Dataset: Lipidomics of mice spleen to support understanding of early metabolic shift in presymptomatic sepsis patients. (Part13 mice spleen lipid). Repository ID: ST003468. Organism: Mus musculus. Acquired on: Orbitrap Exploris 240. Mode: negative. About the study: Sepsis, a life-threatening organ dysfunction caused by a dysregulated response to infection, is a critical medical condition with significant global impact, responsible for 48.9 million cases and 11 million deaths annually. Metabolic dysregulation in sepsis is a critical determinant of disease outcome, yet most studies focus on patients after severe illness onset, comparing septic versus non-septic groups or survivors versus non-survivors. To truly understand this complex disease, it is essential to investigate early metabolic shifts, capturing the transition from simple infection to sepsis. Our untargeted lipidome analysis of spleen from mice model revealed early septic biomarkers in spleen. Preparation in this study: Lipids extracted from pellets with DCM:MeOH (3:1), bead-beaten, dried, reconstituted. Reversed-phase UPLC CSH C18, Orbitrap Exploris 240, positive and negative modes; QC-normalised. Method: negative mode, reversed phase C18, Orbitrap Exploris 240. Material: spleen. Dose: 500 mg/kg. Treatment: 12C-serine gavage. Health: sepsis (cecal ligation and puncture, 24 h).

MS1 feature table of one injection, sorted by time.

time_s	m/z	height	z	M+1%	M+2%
176	1271.232	3.4e5	-	-	-
176	699.049	3.2e5	-	-	-
176	227.492	2.2e5	-	-	-
176	753.042	2.2e5	-	-	-
176	744.091	1.3e5	-	-	-
176	285.065	1.3e5	-	-	-
176	740.012	6.1e5	-	-	-
176	804.058	4.2e5	1	59	63
176	822.064	2.5e5	-	-	-
176	433.102	2.4e5	-	-	-
176	750.042	2.4e5	-	-	-
176	761.025	1.8e5	-	-	-
177	1314.198	6.2e5	-	-	-
177	770.996	5.1e5	-	-	-
177	570.846	2.6e5	-	-	-
177	434.872	2.6e5	-	-	-
177	581.139	2.5e5	-	-	-
177	752.081	2.3e5	-	-	-
177	1316.199	1.7e5	-	-	-
178	697.127	3.4e5	-	-	-
178	576.863	1.4e5	-	-	-
178	749.043	5.4e5	-	-	-
178	767.153	2.9e5	-	-	-
178	798.025	2.2e5	-	-	-
178	321.904	1.6e5	-	-	-
179	745.115	5.0e5	1	70	55
180	991.419	4.0e5	1	81	57
180	656.068	1.8e5	1	64	-
180	518.143	8.6e5	1	24	84
180	954.282	2.4e5	1	62	81
180	935.356	1.7e5	1	87	-
181	473.270	9.0e5	1	29	-
181	502.223	6.0e5	1	31	-
181	445.275	4.2e5	1	22	-
181	486.159	3.4e5	1	31	-
181	505.172	3.0e5	1	37	32
181	655.068	2.4e5	-	-	-
181	522.136	2.2e5	-	-	-
181	480.170	2.0e5	1	24	-
181	631.078	1.9e5	-	-	-
181	570.211	1.7e5	-	-	-
181	457.298	1.7e5	1	28	-
181	633.076	1.5e5	1	45	36
181	632.078	1.5e5	-	-	-
182	505.051	3.8e5	1	38	26
182	393.278	1.8e5	-	-	-
182	791.123	1.8e5	1	58	-
182	356.165	1.7e5	1	23	-
182	373.045	3.8e5	-	-	-
182	355.158	3.8e5	-	-	-
182	421.226	3.5e5	1	22	-
182	384.161	3.4e5	1	27	-
182	374.132	3.1e5	1	26	35
182	426.103	2.3e5	1	24	70
182	594.395	1.8e5	1	56	-
182	478.082	1.3e5	-	-	-
183	416.074	9.8e5	1	17	85
183	420.068	3.0e5	1	21	10
183	467.189	2.1e5	1	27	-
183	476.085	2.0e5	-	-	-
183	299.027	2.0e5	-	-	-
183	644.106	1.6e5	-	-	-
183	255.233	1.4e5	-	-	-
183	417.207	1.3e5	-	-	-
184	221.889	1.6e5	-	-	-
184	219.892	1.5e5	-	-	-
185	207.837	2.0e5	-	-	-
185	205.840	1.8e5	-	-	-
186	734.018	7.5e5	1	63	104
186	210.950	5.3e5	-	-	-
186	219.845	4.4e5	-	-	-
186	256.955	4.2e5	-	-	-
186	738.014	3.6e5	1	40	-
186	221.842	3.5e5	-	-	-
186	299.002	1.9e5	-	-	-
186	215.868	1.8e5	-	-	-
186	341.049	1.6e5	-	-	-
186	257.819	1.4e5	-	-	-
186	729.120	1.3e5	-	-	-
186	255.822	1.3e5	-	-	-
186	217.866	1.2e5	-	-	-
186	502.137	1.2e5	-	-	-
186	493.242	3.0e5	1	27	-
186	541.149	2.2e5	-	-	-
186	516.147	1.3e5	-	-	-
187	522.136	5.6e5	-	-	-
187	486.159	3.1e5	-	-	-
187	480.170	2.1e5	-	-	-
187	505.172	2.1e5	-	-	-
187	298.047	1.3e5	-	-	-
188	745.118	9.4e5	1	68	66
188	655.068	6.0e5	1	60	47
188	541.257	2.5e5	-	-	-
188	700.168	3.5e5	1	38	-
188	717.105	2.8e5	1	58	51
189	297.153	8.7e5	1	19	-
189	791.583	7.2e5	1	41	-
189	403.306	5.7e5	1	28	-
189	277.184	5.3e5	1	18	-
189	632.181	5.2e5	1	34	-
189	291.200	4.5e5	1	16	-
189	293.179	3.6e5	1	13	-
189	739.567	3.2e5	1	41	-
189	305.216	2.7e5	1	14	-
189	772.453	2.7e5	1	57	-
189	1470.183	2.5e5	1	74	-
189	381.174	2.5e5	1	22	-
189	841.488	2.2e5	1	66	101
189	1081.905	2.0e5	-	-	-
189	780.521	1.9e5	-	-	-
189	837.490	1.8e5	1	50	64
189	768.156	1.7e5	1	49	-
189	762.424	1.5e5	1	34	33
189	343.995	1.5e5	-	-	-
189	1005.499	1.4e5	-	-	-
189	762.138	1.4e5	1	45	-
189	508.281	1.3e5	-	-	-
190	808.572	9.6e5	1	39	-
190	265.148	5.9e5	1	15	-
190	281.249	4.2e5	1	21	-
190	731.065	3.4e5	1	56	47
190	523.252	3.2e5	-	-	-
190	457.298	2.9e5	1	26	-
190	248.900	2.7e5	-	-	-
190	309.174	2.6e5	1	18	-
190	310.931	2.5e5	-	-	-
190	807.576	2.1e5	-	-	-
190	790.585	1.8e5	-	-	-
190	781.556	1.8e5	1	61	-
190	603.228	1.7e5	-	-	-
190	840.488	1.7e5	-	-	-
190	353.200	1.6e5	-	-	-
190	377.273	1.5e5	-	-	-
190	316.887	1.3e5	-	-	-
190	310.870	1.2e5	-	-	-
190	371.066	2.7e5	1	39	17
190	861.457	1.3e5	-	-	-
190	456.862	1.3e5	-	-	-
191	570.211	5.4e5	1	26	-
191	445.275	4.2e5	-	-	-
191	231.932	4.2e5	-	-	-
191	239.949	3.8e5	-	-	-
191	221.025	3.4e5	-	-	-
191	299.026	3.0e5	1	21	-
191	535.181	2.9e5	-	-	-
191	225.897	2.7e5	-	-	-
191	205.988	2.4e5	-	-	-
191	361.889	2.1e5	-	-	-
191	533.181	2.0e5	-	-	-
191	514.224	1.8e5	-	-	-
191	365.884	1.6e5	-	-	-
191	529.183	1.5e5	-	-	-
191	429.877	1.4e5	-	-	-
191	616.204	1.2e5	-	-	-
192	486.159	4.3e5	1	26	-
192	480.170	3.1e5	-	-	-
192	597.079	2.7e5	1	60	48
192	857.462	1.4e5	-	-	-
192	373.045	1.1e6	1	33	17
192	785.092	1.5e5	-	-	-
192	631.078	1.3e5	-	-	-
193	522.136	6.8e5	1	27	-
193	493.242	4.2e5	1	26	-
193	541.148	2.9e5	-	-	-
193	754.075	2.5e5	1	64	-
193	543.145	2.1e5	1	46	-
193	505.172	2.0e5	1	32	-
193	645.133	1.4e5	-	-	-
193	517.277	1.3e5	-	-	-
193	744.047	3.7e5	-	-	-
194	674.128	1.0e6	1	62	40
194	684.059	7.2e5	1	50	-
194	567.088	5.9e5	1	50	33
194	670.113	2.3e5	-	-	-
194	678.028	1.8e5	-	-	-
194	294.885	1.3e5	-	-	-
195	735.995	7.5e5	1	47	-
195	463.095	4.3e5	1	33	-
195	1224.271	3.3e5	-	-	-
195	593.122	3.2e5	1	54	-
195	699.107	1.7e5	-	-	-
195	737.993	8.4e5	1	51	37
195	658.004	4.4e5	1	35	-
195	461.116	2.9e5	-	-	-
195	1200.191	2.3e5	1	82	91
195	203.074	2.1e5	-	-	-
195	589.070	1.6e5	-	-	-
195	227.493	1.5e5	-	-	-
195	462.117	1.4e5	-	-	-
195	201.071	1.4e5	-	-	-
195	707.017	1.3e5	-	-	-
196	449.078	1.0e6	1	23	-
196	575.107	8.0e5	1	27	-
196	598.130	7.0e5	-	-	-
196	607.137	6.7e5	1	54	54
196	1124.187	6.5e5	1	109	103
196	203.087	6.5e5	-	-	-
196	693.035	5.8e5	1	53	39
196	720.010	4.7e5	-	-	-
196	599.131	4.6e5	1	59	-
